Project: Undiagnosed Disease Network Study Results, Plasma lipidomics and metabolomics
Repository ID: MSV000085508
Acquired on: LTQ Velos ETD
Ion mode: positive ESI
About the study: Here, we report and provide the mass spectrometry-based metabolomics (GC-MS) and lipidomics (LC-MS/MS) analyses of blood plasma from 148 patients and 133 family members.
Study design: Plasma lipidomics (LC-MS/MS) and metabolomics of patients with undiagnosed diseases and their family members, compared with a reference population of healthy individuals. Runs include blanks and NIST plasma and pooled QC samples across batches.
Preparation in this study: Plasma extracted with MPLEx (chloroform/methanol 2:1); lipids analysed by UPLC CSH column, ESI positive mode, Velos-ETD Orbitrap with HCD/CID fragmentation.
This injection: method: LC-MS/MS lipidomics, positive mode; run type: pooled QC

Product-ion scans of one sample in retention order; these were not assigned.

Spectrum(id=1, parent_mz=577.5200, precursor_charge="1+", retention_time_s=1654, m_z=[265.2990,239.2354,313.3058,247.2442,320.3221,321.3201,319.3099,264.2983,263.2697,135.0619,149.0971,314.3071,503.5737,163.1759,137.0748,502.5331,240.2385,151.0860], rel_int=[1.00,0.53,0.33,0.26,0.26,0.20,0.18,0.16,0.15,0.15,0.12,0.11,0.11,0.10,0.10,0.09,0.09,0.09])

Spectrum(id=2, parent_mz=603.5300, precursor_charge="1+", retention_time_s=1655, m_z=[265.2778,546.5825,528.5728,320.3250,319.3200,339.3498,263.2801,266.2652,247.2511,529.5645,321.3188,264.2943,149.1222,135.0719,340.3463,547.5674,510.5446,245.2740], rel_int=[1.00,0.42,0.36,0.34,0.33,0.30,0.29,0.26,0.26,0.22,0.22,0.21,0.16,0.15,0.15,0.15,0.14,0.12])

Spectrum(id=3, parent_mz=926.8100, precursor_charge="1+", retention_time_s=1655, m_z=[909.8609,627.6026,629.6124,578.6088,601.5673,603.6124,579.5775,577.6117,604.6104,599.5617,908.9476,891.8685,605.6000,626.7442,625.5909,652.5911], rel_int=[1.00,0.43,0.32,0.26,0.19,0.15,0.13,0.13,0.11,0.11,0.11,0.08,0.08,0.05,0.04,0.03])

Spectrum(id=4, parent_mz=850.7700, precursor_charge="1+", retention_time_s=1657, m_z=[577.6017,576.6290,552.6190,553.5954,551.6253,550.6105,575.6048,579.6025,578.6055,833.8708,549.6100,605.6244,815.7941,604.6469], rel_int=[1.00,0.89,0.63,0.61,0.45,0.24,0.24,0.18,0.17,0.14,0.10,0.06,0.04,0.04])

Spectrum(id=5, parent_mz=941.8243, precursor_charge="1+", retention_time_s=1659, m_z=[941.8204,923.8238,924.9361,618.6725,592.5803,593.7050,641.6360,619.6686,653.6425,591.8253,640.6039,620.7812,654.6214,600.5042,684.7200,643.8762,639.6699,652.6450], rel_int=[1.00,0.89,0.83,0.24,0.22,0.20,0.17,0.16,0.15,0.14,0.12,0.11,0.11,0.09,0.08,0.08,0.07,0.07])

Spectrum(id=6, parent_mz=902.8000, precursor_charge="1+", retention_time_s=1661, m_z=[884.9382,602.6783,885.8593,603.6424,604.6206,601.7534,605.6091,600.6990,628.6468,578.6345,867.8746,866.8658,629.6392,577.6628,599.6577,579.6404,606.6467,627.6584], rel_int=[1.00,0.94,0.94,0.70,0.59,0.51,0.31,0.24,0.16,0.15,0.12,0.11,0.10,0.10,0.09,0.07,0.06,0.05])

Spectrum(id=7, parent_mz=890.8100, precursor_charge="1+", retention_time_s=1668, m_z=[591.6473,873.9572,590.6496,603.6425,602.6628,592.6677,593.6422,589.6495,605.6537,604.6513,601.6549,617.6762,873.0740,616.6565,855.9258,577.7147,576.6444,588.6695], rel_int=[1.00,0.93,0.83,0.77,0.65,0.62,0.54,0.30,0.26,0.22,0.21,0.18,0.17,0.16,0.12,0.09,0.09,0.06])

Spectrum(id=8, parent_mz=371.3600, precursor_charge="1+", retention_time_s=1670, m_z=[244.2590,260.2911,258.2747,288.3098,274.3107,259.2762,216.1941,135.0908,161.1237,230.2465,162.0967,204.2001,147.0764,203.1704,190.1942,176.1411,149.0969,234.2467], rel_int=[1.00,0.76,0.62,0.57,0.51,0.39,0.38,0.35,0.35,0.34,0.33,0.33,0.32,0.32,0.31,0.30,0.29,0.28])

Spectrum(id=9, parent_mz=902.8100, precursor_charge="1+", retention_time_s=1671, m_z=[603.5988,578.6134,885.8542,884.8977,579.5780,577.6525,602.6682,628.6107,601.6435,604.5439,605.5801,629.5925,580.5931,867.8536,606.5983,552.5825,627.5995,600.6305], rel_int=[1.00,0.48,0.44,0.32,0.28,0.23,0.22,0.14,0.13,0.12,0.10,0.08,0.08,0.06,0.05,0.05,0.05,0.05])

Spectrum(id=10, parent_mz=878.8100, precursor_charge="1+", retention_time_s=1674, m_z=[578.0609,578.7676,604.7269,579.4558,603.9360,605.5416,860.8855,861.8573,580.4486,606.4916], rel_int=[1.00,0.93,0.86,0.64,0.47,0.37,0.18,0.14,0.05,0.04])

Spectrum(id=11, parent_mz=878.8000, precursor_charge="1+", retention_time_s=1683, m_z=[578.6138,579.5811,605.6079,604.6331,577.6281,861.9435,603.6044,580.5862,581.6097,576.6016,575.5903], rel_int=[1.00,0.98,0.69,0.61,0.40,0.25,0.17,0.10,0.10,0.09,0.04])

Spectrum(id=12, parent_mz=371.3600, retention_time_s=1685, m_z=[244.1916,260.2819,258.2249,216.1841,288.2622,274.2506,243.2686,259.2541,162.0896,190.1260,204.1581,161.0858,245.1651,148.0445,230.1884,234.2190,149.0487,261.2744], rel_int=[1.00,0.73,0.71,0.56,0.56,0.54,0.51,0.48,0.46,0.46,0.44,0.43,0.41,0.39,0.38,0.36,0.35,0.33])

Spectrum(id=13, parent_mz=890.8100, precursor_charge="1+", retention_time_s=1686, m_z=[591.5957,603.5986,873.8226,617.6006,577.6458], rel_int=[1.00,0.52,0.12,0.04,0.03])

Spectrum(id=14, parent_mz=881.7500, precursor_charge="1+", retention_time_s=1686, m_z=[599.5239,625.5468,597.5501,601.5321,577.5565,603.5956,579.5532,580.5590,581.5706,606.5965,607.5952,600.4880], rel_int=[1.00,0.93,0.26,0.20,0.13,0.10,0.08,0.07,0.05,0.04,0.03,0.03])

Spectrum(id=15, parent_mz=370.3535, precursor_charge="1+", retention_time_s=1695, m_z=[244.2096,260.2219,258.2297,243.2126,274.2587,288.2738,216.1566,161.0760,190.1528,259.2323,147.0639,204.1581,230.1845,203.1736,162.0884,149.0619,215.1652,314.3110], rel_int=[1.00,0.64,0.62,0.53,0.53,0.50,0.45,0.38,0.36,0.35,0.34,0.33,0.31,0.30,0.29,0.28,0.28,0.27])

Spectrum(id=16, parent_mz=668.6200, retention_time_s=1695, m_z=[370.3952,371.3924,369.4334,651.6656], rel_int=[1.00,0.73,0.39,0.11])

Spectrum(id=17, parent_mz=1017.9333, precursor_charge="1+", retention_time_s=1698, m_z=[369.3265,649.5888,647.6425,493.4663,737.7023,565.5131,729.6801], rel_int=[1.00,0.44,0.23,0.06,0.06,0.05,0.05])

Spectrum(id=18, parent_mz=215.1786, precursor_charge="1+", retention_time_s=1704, m_z=[159.0798,187.0816,133.0184,145.0262,119.0963,173.1716,121.0694,107.1406,105.1277,131.0670,134.9871,147.0940,95.1326,197.1757,97.0827,109.1495,123.0902,117.1287], rel_int=[1.00,0.89,0.78,0.63,0.53,0.48,0.32,0.26,0.22,0.21,0.19,0.12,0.10,0.10,0.09,0.08,0.04,0.03])

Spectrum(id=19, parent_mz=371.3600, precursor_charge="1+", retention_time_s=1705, m_z=[244.2058,260.2363,258.2427,288.2629,274.2451,162.0681,259.2566,204.1730,216.1732,243.1798,234.2200,230.1968,161.0845,190.1426,149.0751,147.0570,245.1902,175.0902], rel_int=[1.00,0.73,0.63,0.56,0.53,0.51,0.51,0.50,0.49,0.46,0.39,0.39,0.38,0.38,0.38,0.37,0.35,0.35])

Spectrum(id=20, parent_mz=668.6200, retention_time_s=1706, m_z=[370.4411,371.3737,369.4040,650.7534,651.7450,311.2567,283.2785,659.8488,660.6880], rel_int=[1.00,0.62,0.41,0.15,0.12,0.09,0.08,0.04,0.04])

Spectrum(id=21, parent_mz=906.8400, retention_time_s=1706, m_z=[604.9794,606.5089,605.8514,607.2499,632.6040,578.9595,888.9197,631.6769,889.8220,633.5468,580.1911,577.9689,608.3004,603.7839], rel_int=[1.00,0.85,0.65,0.34,0.16,0.15,0.13,0.07,0.07,0.07,0.06,0.05,0.04,0.03])

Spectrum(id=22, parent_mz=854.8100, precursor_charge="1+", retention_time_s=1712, m_z=[581.5377,580.5767,553.5106,552.5361,579.5679,551.5427], rel_int=[1.00,0.84,0.53,0.53,0.22,0.16])

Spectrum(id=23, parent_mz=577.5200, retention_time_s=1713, m_z=[265.2251,239.1880,247.2367,313.2654,321.3638,135.0257,503.4861,149.0601,151.0365,137.0057,123.0268,165.0586,221.1407,163.1149,121.0231], rel_int=[1.00,0.48,0.26,0.23,0.17,0.12,0.11,0.08,0.08,0.07,0.06,0.06,0.05,0.04,0.04])

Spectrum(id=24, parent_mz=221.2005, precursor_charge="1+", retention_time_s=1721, m_z=[203.1251,177.1637,179.2092,193.0823,204.1513,175.1323,162.1088,164.1732,147.1537,185.1042,81.0509,95.1227,163.0857,86.0982,136.0885,109.0822,137.1277,151.1606], rel_int=[1.00,0.31,0.28,0.20,0.20,0.20,0.18,0.17,0.14,0.12,0.11,0.11,0.10,0.07,0.07,0.05,0.04,0.04])

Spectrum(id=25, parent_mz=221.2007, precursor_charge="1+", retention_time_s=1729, m_z=[203.2605,175.1444,137.0988,109.1476,123.1101,95.0602,122.1425,178.2185,135.1407,180.1638,185.0551,191.1176,166.2072,139.1623,111.1314], rel_int=[1.00,0.35,0.23,0.18,0.15,0.13,0.12,0.12,0.08,0.07,0.07,0.07,0.07,0.04,0.04])

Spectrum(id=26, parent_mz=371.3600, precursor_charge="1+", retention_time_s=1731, m_z=[244.2129,260.2370,258.2434,288.2660,274.2527,243.1983,216.1557,230.1839,234.2151,161.0934,147.0569,204.1678,215.1627,162.0917,190.1255,259.2381,203.1546,135.0443], rel_int=[1.00,0.69,0.67,0.60,0.59,0.50,0.44,0.37,0.37,0.37,0.36,0.36,0.34,0.33,0.31,0.31,0.30,0.30])

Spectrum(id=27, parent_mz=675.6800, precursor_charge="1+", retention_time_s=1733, m_z=[306.2925,305.3019,307.3017,370.3864,369.4258], rel_int=[1.00,0.74,0.38,0.05,0.05])

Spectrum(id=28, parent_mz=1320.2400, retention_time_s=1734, m_z=[1302.5685,1303.3909,1205.8959,1267.0775,1284.0627,616.5496,1261.8436,1260.1652,1198.6482,1277.4791,892.7202,958.7143,481.2908,1175.9674,1245.5663,1268.8418,733.6227,1274.4556], rel_int=[1.00,0.76,0.40,0.38,0.26,0.22,0.21,0.20,0.18,0.17,0.17,0.16,0.16,0.15,0.15,0.14,0.12,0.11])

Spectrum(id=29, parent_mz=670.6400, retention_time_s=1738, m_z=[303.2307,653.6209,652.6276,369.3561,555.3267,287.3522,528.4785,283.2769,551.8329,609.6600,415.1331,496.4800,661.5146,397.4387,312.3557,611.5490,464.2588,571.7820], rel_int=[1.00,0.63,0.59,0.57,0.34,0.16,0.14,0.14,0.12,0.12,0.12,0.12,0.12,0.11,0.10,0.10,0.09,0.09])

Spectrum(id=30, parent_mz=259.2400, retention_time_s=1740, m_z=[203.1608,147.0736,189.0694,133.0481,175.1272,161.0977,163.1185,149.0890,177.1362,134.9978,95.0671,119.0336,231.2309,217.1821,109.0378,107.0242,121.0331,151.1182], rel_int=[1.00,0.64,0.45,0.41,0.33,0.32,0.28,0.24,0.21,0.21,0.16,0.16,0.15,0.15,0.14,0.10,0.08,0.08])

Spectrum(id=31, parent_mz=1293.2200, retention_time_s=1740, m_z=[1041.8879,1275.9010,1059.8754,1039.9625,1110.0070,1233.2159,1082.0913,1241.1427,1058.0762,1274.9646,1247.3395,969.8738,1224.2981,1125.9746,1238.2310,1011.0319,965.6653,1112.2563], rel_int=[1.00,0.56,0.54,0.54,0.39,0.39,0.36,0.34,0.33,0.32,0.27,0.15,0.14,0.13,0.13,0.12,0.12,0.12])

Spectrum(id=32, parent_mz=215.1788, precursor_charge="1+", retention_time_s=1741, m_z=[159.0837,132.9914,187.1439,173.1009,145.0490,121.0561,119.0470,105.0577,135.1159,107.1397,197.0998,147.1454,131.0608,95.0396,93.1187,123.1294,109.1036,181.1773], rel_int=[1.00,0.77,0.77,0.69,0.54,0.44,0.36,0.25,0.24,0.23,0.16,0.16,0.13,0.13,0.11,0.09,0.08,0.03])

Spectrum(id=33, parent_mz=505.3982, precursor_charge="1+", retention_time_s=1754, m_z=[496.9872,487.3638,447.3119,488.3863,445.4116,431.4108,429.3963,469.4576,417.3241,442.8726,449.3901,459.4775,277.2004,387.2710,446.5321,213.1327,282.3003,315.2429], rel_int=[1.00,0.71,0.29,0.22,0.18,0.11,0.09,0.08,0.08,0.08,0.08,0.08,0.07,0.06,0.06,0.06,0.06,0.05])

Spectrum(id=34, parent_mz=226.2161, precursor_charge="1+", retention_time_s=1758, m_z=[167.0594,166.0380,100.0325,141.0085,150.0952,208.1838,184.0804,169.1036,168.1287,209.1381,123.1588,122.1071,165.1761,154.1220,198.0000,155.0775,127.0473,136.1284], rel_int=[1.00,0.92,0.45,0.28,0.23,0.17,0.13,0.10,0.10,0.09,0.06,0.06,0.05,0.04,0.04,0.04,0.03,0.03])

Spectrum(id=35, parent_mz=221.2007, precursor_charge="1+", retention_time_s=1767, m_z=[203.1817,193.1955,179.0167,161.0673,175.1171,162.1016,136.1766,204.1757,163.1430,189.1361,133.1194,180.0450,121.9716,165.0734,111.0401,121.0695,186.0454,97.0066], rel_int=[1.00,0.30,0.26,0.26,0.24,0.23,0.17,0.15,0.13,0.13,0.12,0.10,0.09,0.08,0.07,0.07,0.05,0.05])

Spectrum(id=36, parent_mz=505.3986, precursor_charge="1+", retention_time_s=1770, m_z=[496.8188,487.3259,488.4618,497.4256,447.2816,445.2011,461.3684,420.2249,431.3141,417.3472,469.4980,429.3264,421.1162,193.1552,253.0545,474.7361,370.7852,375.3481], rel_int=[1.00,0.88,0.42,0.35,0.14,0.14,0.12,0.11,0.10,0.09,0.09,0.09,0.09,0.09,0.08,0.08,0.08,0.08])

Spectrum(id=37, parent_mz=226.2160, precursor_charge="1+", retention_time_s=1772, m_z=[167.1354,166.1189,100.0548,208.1998,141.0690,150.0746,123.1005,168.1484,122.0161,126.1678,136.1315,154.1703], rel_int=[1.00,0.98,0.49,0.27,0.24,0.22,0.08,0.08,0.04,0.03,0.03,0.03])

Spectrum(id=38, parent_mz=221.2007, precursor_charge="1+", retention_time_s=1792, m_z=[203.1313,193.1820,175.1330,165.1605,163.9978,189.0935,161.0371,204.1345,162.8614,179.1209,161.9678,147.0870,150.1114,137.0178,177.1360,132.9483,178.1574,191.1844], rel_int=[1.00,0.42,0.40,0.36,0.33,0.27,0.26,0.22,0.18,0.14,0.12,0.10,0.10,0.10,0.09,0.09,0.09,0.09])

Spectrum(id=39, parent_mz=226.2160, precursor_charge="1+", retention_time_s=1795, m_z=[166.0647,167.1198,86.0852,100.1111,208.0942,141.0741,150.1470,209.1949,123.0962,184.1166,168.1432,136.1254,140.1462], rel_int=[1.00,0.72,0.43,0.39,0.22,0.19,0.16,0.07,0.07,0.06,0.05,0.04,0.03])

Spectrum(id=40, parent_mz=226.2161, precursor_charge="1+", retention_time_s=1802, m_z=[166.0888,167.1276,100.0710,141.0398,150.0812,208.1424,209.1851,123.0680,184.1240,168.1727,169.0927,165.0886,194.1018,155.0948], rel_int=[1.00,0.80,0.45,0.25,0.24,0.17,0.13,0.10,0.10,0.06,0.04,0.03,0.03,0.03])

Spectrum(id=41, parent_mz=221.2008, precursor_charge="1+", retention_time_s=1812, m_z=[203.1645,161.0804,175.1217,123.0186,165.1413,193.1464,164.1385,163.1370,136.0722,179.1350,111.0745,204.1147,113.0145,180.0408,151.1181,147.0948,133.1188,190.8506], rel_int=[1.00,0.71,0.42,0.37,0.31,0.29,0.27,0.24,0.21,0.21,0.20,0.19,0.10,0.10,0.10,0.10,0.09,0.09])

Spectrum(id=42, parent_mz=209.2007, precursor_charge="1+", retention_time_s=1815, m_z=[191.0930,149.0107,182.1628,152.0674,167.0736,153.1824,192.0988,100.1180,124.0765,139.1204,163.1500,125.0506,151.0920,181.1611,110.0434,165.1560,123.0257,111.0456], rel_int=[1.00,0.78,0.49,0.36,0.34,0.25,0.23,0.14,0.13,0.13,0.10,0.10,0.07,0.07,0.06,0.04,0.04,0.04])

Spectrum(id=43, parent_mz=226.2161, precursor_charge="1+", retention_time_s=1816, m_z=[166.0597,167.1070,86.0704,100.1131,141.0555,208.1266,150.0632,123.0725,209.2014,184.1865,165.0782,168.1776,155.0814], rel_int=[1.00,0.78,0.39,0.37,0.21,0.19,0.14,0.09,0.09,0.09,0.05,0.05,0.03])

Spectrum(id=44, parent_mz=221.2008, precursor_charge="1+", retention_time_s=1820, m_z=[203.0819,175.1214,135.9491,150.1563,177.1214,193.0404,162.0888,151.0341,204.1178,137.0234,162.9989,189.0104,125.0077,192.1931,165.1435,139.0087,159.0129,122.1609], rel_int=[1.00,0.35,0.15,0.14,0.14,0.13,0.13,0.10,0.10,0.09,0.08,0.07,0.07,0.06,0.06,0.06,0.05,0.05])

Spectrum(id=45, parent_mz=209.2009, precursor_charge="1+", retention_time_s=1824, m_z=[191.0374,148.9621,166.8755,152.0883,139.0557,192.0988,153.0527,124.0226,151.0280,135.0250,121.1301,123.0883,109.1116,168.0631,173.1702], rel_int=[1.00,0.57,0.56,0.41,0.30,0.20,0.15,0.12,0.09,0.05,0.05,0.04,0.04,0.03,0.03])

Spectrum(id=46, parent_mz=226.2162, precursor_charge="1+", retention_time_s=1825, m_z=[166.0627,167.1111,100.0703,86.1101,141.0551,208.1930,150.1649,209.1340,123.0270,184.2224,165.1436,122.0559,169.0828,155.0535,167.9616], rel_int=[1.00,0.72,0.35,0.30,0.24,0.20,0.16,0.08,0.07,0.06,0.05,0.04,0.03,0.03,0.03])

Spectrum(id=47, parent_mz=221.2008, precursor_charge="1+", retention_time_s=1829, m_z=[203.1198,175.0596,161.1141,179.0557,136.1061,177.0163,204.1325,163.1209,107.0212,165.1177,193.2370,150.1627,149.0425,164.2099,123.0038,132.9616,179.9878,94.9725], rel_int=[1.00,0.39,0.27,0.19,0.18,0.17,0.16,0.13,0.13,0.12,0.11,0.09,0.09,0.09,0.06,0.06,0.05,0.05])

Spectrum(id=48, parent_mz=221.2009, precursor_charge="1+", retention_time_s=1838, m_z=[203.1003,175.0922,177.1266,136.1375,161.0640,150.1685,204.1278,179.1152,122.1203,146.9979,163.1915,164.1281,165.0898,105.0070,133.1424,135.1352,120.9891,124.9718], rel_int=[1.00,0.58,0.51,0.46,0.39,0.36,0.30,0.26,0.21,0.19,0.19,0.14,0.12,0.12,0.10,0.10,0.08,0.08])

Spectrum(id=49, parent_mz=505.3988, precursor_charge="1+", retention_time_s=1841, m_z=[496.8399,487.3292,445.3565,488.3310,497.4604,447.2479,469.4397,420.1321,463.1913,423.0927,461.2962,355.1490,470.2292,329.3253,417.2068,446.1878,384.2549,370.1725], rel_int=[1.00,0.98,0.49,0.43,0.39,0.24,0.20,0.16,0.14,0.13,0.13,0.11,0.11,0.09,0.09,0.09,0.09,0.08])

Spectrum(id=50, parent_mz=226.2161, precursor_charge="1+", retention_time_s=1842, m_z=[166.0702,167.1115,100.0823,141.0495,208.2083,150.0728,209.1816,184.0703,123.0319,165.1474,168.1631,169.1804,136.0978,72.0747,155.1187], rel_int=[1.00,0.79,0.38,0.21,0.16,0.14,0.09,0.09,0.08,0.06,0.06,0.05,0.05,0.04,0.04])

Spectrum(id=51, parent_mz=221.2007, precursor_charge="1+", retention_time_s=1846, m_z=[203.2004,163.1170,136.1241,175.1529,161.0000,193.2333,204.1250,179.1498,165.1904,161.9275,137.0982,83.0675,125.0610,109.0297,134.9787,209.1687,180.0581,112.9893], rel_int=[1.00,0.47,0.38,0.38,0.38,0.34,0.33,0.28,0.24,0.19,0.09,0.09,0.06,0.06,0.06,0.06,0.05,0.05])

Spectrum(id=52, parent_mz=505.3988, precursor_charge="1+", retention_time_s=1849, m_z=[496.9307,487.4270,445.3748,488.5041,447.3854,469.1523,420.3585,497.6017,421.2526,329.1419,461.3822,463.2094,403.9539,417.4269,375.3134,470.0621,229.7424,341.4049], rel_int=[1.00,0.66,0.22,0.20,0.18,0.16,0.14,0.12,0.11,0.10,0.10,0.10,0.10,0.09,0.09,0.07,0.06,0.06])

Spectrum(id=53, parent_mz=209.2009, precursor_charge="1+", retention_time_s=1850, m_z=[191.0251,148.9937,167.0441,182.1971,152.1100,139.1218,100.1284,124.0968,192.0431,163.0833,166.0740,153.1731,181.1385,151.0726,138.0947,172.9983,110.0390,125.1668], rel_int=[1.00,0.84,0.72,0.65,0.42,0.24,0.22,0.19,0.19,0.18,0.14,0.11,0.10,0.05,0.04,0.04,0.04,0.04])

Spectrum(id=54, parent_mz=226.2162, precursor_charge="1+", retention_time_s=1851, m_z=[166.0473,167.0905,86.1198,100.0679,141.0561,208.1352,150.0876,184.1609,209.1801,168.0373,123.1292,165.0103,169.0705,155.1853], rel_int=[1.00,0.75,0.37,0.33,0.24,0.18,0.16,0.07,0.06,0.05,0.05,0.05,0.04,0.04])

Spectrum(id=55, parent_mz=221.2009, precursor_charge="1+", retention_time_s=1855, m_z=[203.0513,193.1850,160.9829,175.0987,150.1021,136.1280,162.1201,164.1832,162.9951,109.0732,132.9458,107.0951,205.2188,97.0098,118.1518,99.0114,113.0455,119.0914], rel_int=[1.00,0.51,0.45,0.42,0.39,0.30,0.23,0.20,0.18,0.17,0.16,0.14,0.12,0.11,0.10,0.10,0.10,0.10])

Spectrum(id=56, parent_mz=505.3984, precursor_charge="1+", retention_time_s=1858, m_z=[496.9867,445.3118,487.3651,447.2330,488.3486,329.3179,463.0419,469.3311,429.0590,283.1581,459.2029,415.3409,420.2238,417.2718,399.0716,448.2946,349.1956,371.1500], rel_int=[1.00,0.39,0.39,0.18,0.15,0.14,0.13,0.09,0.08,0.07,0.07,0.07,0.07,0.06,0.06,0.06,0.06,0.06])

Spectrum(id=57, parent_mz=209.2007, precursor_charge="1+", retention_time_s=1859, m_z=[191.0335,148.9495,182.1905,167.1140,152.0644,192.1834,139.1522,124.0708,153.1140,135.0869,181.1878,189.8078,165.0782,138.1750,110.1508,83.0987,163.1061,113.0315], rel_int=[1.00,0.68,0.62,0.55,0.41,0.28,0.21,0.17,0.15,0.10,0.10,0.06,0.06,0.06,0.04,0.04,0.04,0.04])

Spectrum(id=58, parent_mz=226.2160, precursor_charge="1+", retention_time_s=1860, m_z=[166.0506,167.0929,86.0771,208.1260,141.0942,150.1160,123.0299,209.2357,165.0631,168.0152,184.2050], rel_int=[1.00,0.70,0.41,0.21,0.20,0.13,0.08,0.07,0.06,0.06,0.05])

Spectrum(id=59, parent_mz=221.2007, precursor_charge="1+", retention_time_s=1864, m_z=[203.0981,204.2144,175.1521,161.0727,164.1975,165.1837,179.1894,163.1626,162.0366,179.8350,122.1005,151.1822,147.1711,119.1072,123.1297,133.1098,150.1389,136.0772], rel_int=[1.00,0.32,0.26,0.25,0.17,0.15,0.13,0.11,0.11,0.09,0.09,0.08,0.06,0.06,0.06,0.06,0.05,0.05])

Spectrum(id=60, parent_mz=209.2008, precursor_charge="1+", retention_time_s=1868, m_z=[191.0720,148.9921,152.1008,167.0627,139.0649,100.0830,153.0820,124.1185,192.0415,181.1855,151.0790,121.1175], rel_int=[1.00,0.79,0.37,0.34,0.28,0.23,0.21,0.17,0.17,0.14,0.09,0.03])

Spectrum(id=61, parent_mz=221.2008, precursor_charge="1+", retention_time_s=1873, m_z=[179.2006,204.1283,161.0489,163.0870,145.0860,164.1846,193.0493,165.2169,109.0987,136.0999,124.9513,161.8871,208.9908,158.1028,149.1733,123.0701,187.1807,132.9977], rel_int=[1.00,0.92,0.83,0.79,0.58,0.54,0.50,0.47,0.38,0.34,0.28,0.27,0.21,0.21,0.18,0.18,0.16,0.13])

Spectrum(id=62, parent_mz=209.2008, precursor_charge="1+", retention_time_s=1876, m_z=[191.0596,149.0150,182.2079,167.0462,152.1710,192.1218,124.1426,153.1717,163.1587,135.1016,149.9440,138.1814,110.1153,177.1200,125.1251,165.1990], rel_int=[1.00,0.71,0.58,0.39,0.25,0.19,0.14,0.12,0.06,0.05,0.05,0.05,0.04,0.04,0.03,0.03])

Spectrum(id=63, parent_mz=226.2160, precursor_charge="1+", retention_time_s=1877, m_z=[165.9952,167.1010,100.0608,86.0803,141.0146,150.0497,208.1782,123.0530,209.2182,184.0857,72.0309,169.1691,136.0472], rel_int=[1.00,0.60,0.29,0.27,0.17,0.14,0.12,0.07,0.06,0.05,0.04,0.04,0.03])

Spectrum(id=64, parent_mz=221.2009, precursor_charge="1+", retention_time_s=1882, m_z=[203.1540,163.0309,175.2044,161.0435,204.2563,136.1446,146.9387,123.1399,177.1031,150.1683,163.9999,121.1643,165.0839,189.0838,193.1302,173.2038,99.0847,149.0919], rel_int=[1.00,0.32,0.22,0.16,0.13,0.13,0.13,0.12,0.11,0.10,0.09,0.09,0.09,0.08,0.07,0.07,0.06,0.06])

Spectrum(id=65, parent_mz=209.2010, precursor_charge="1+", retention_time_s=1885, m_z=[191.0577,182.1973,148.9683,166.9034,152.1028,139.0338,153.1600,192.1920,100.0977,151.1395,124.1075,163.1270,121.0002,181.0613,177.1381,189.9475,165.1059,134.9639], rel_int=[1.00,0.77,0.73,0.61,0.43,0.27,0.21,0.20,0.13,0.12,0.09,0.07,0.06,0.06,0.05,0.05,0.04,0.04])

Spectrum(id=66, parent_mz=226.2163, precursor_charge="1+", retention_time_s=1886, m_z=[165.9951,167.1027,86.0991,100.0385,141.0554,208.1895,150.0610,209.1895,123.1336,184.1569,168.0742,122.0917], rel_int=[1.00,0.77,0.36,0.31,0.23,0.20,0.13,0.08,0.08,0.07,0.04,0.03])

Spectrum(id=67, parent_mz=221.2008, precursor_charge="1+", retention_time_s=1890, m_z=[203.1083,175.1076,160.9260,204.1079,179.0867,193.1230,163.0267,133.0249,150.1309,164.0896,162.0115,107.0223,141.0062,165.0830,148.9843,125.0370,185.0645,139.0780], rel_int=[1.00,0.21,0.19,0.15,0.15,0.14,0.11,0.10,0.09,0.08,0.07,0.06,0.06,0.05,0.04,0.04,0.04,0.04])

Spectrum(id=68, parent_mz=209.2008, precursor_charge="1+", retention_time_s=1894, m_z=[191.1236,148.9615,182.1654,167.0171,152.1493,139.0772,100.1018,192.1956,124.0457,166.1653,153.0776,109.0665,151.0593,163.1474,173.1329], rel_int=[1.00,0.68,0.67,0.45,0.30,0.29,0.24,0.22,0.15,0.11,0.11,0.08,0.08,0.06,0.03])

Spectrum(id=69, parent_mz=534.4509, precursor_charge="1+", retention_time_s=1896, m_z=[516.4761,517.2865,186.0012,449.2933,525.2629,474.2402,385.2665,476.3918,453.1672,498.5404,499.2886,491.3307,475.3464,467.1100,466.3121,428.2250,205.1006,361.1670], rel_int=[1.00,0.67,0.32,0.27,0.27,0.23,0.18,0.18,0.16,0.15,0.14,0.11,0.11,0.11,0.10,0.09,0.09,0.08])

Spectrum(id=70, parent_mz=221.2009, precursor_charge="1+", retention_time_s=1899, m_z=[203.2221,179.1736,161.0959,175.1286,193.2260,150.1873,133.0314,151.1924,176.9622,204.9217,149.1497,122.1014,118.9556,125.1049,163.1652,179.9394,113.0599,111.0529], rel_int=[1.00,0.41,0.32,0.26,0.18,0.11,0.10,0.10,0.09,0.09,0.08,0.08,0.08,0.07,0.06,0.04,0.04,0.04])

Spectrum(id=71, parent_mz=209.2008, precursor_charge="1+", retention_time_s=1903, m_z=[191.1658,182.1437,149.0162,167.0925,152.1748,192.1351,139.1342,100.0684,166.1561,153.1446,133.0525,189.9881,125.1566,163.1618,181.1840,121.1190,150.1746,126.1617], rel_int=[1.00,0.80,0.70,0.43,0.28,0.28,0.25,0.20,0.15,0.14,0.08,0.07,0.06,0.06,0.05,0.05,0.04,0.04])

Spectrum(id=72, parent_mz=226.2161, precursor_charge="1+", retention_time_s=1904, m_z=[166.0321,167.0854,100.0727,86.0665,208.1497,141.0517,150.0325,209.1152,168.1575,123.0213,184.0924,169.1286,165.1119], rel_int=[1.00,0.72,0.42,0.32,0.25,0.17,0.12,0.11,0.08,0.08,0.07,0.04,0.04])

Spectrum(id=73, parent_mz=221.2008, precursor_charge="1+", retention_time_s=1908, m_z=[203.0604,161.1097,193.1604,175.1390,164.2022,163.0206,136.1173,111.0358,194.1447,177.1210,150.1441,162.0537,180.0596,165.2010,178.0989,129.0537,179.1573,185.0656], rel_int=[1.00,0.46,0.31,0.28,0.27,0.22,0.19,0.19,0.19,0.16,0.15,0.14,0.14,0.12,0.12,0.11,0.11,0.10])

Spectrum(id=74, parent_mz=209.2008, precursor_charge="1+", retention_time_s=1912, m_z=[191.0525,148.9698,182.1751,167.1003,152.0439,139.1002,192.1860,153.1250,124.0825,181.1855,163.0458,151.1060,110.0439,135.0967,137.0964,130.9459,138.0244,177.0546], rel_int=[1.00,0.83,0.57,0.36,0.33,0.30,0.18,0.14,0.13,0.07,0.07,0.05,0.04,0.04,0.03,0.03,0.03,0.03])
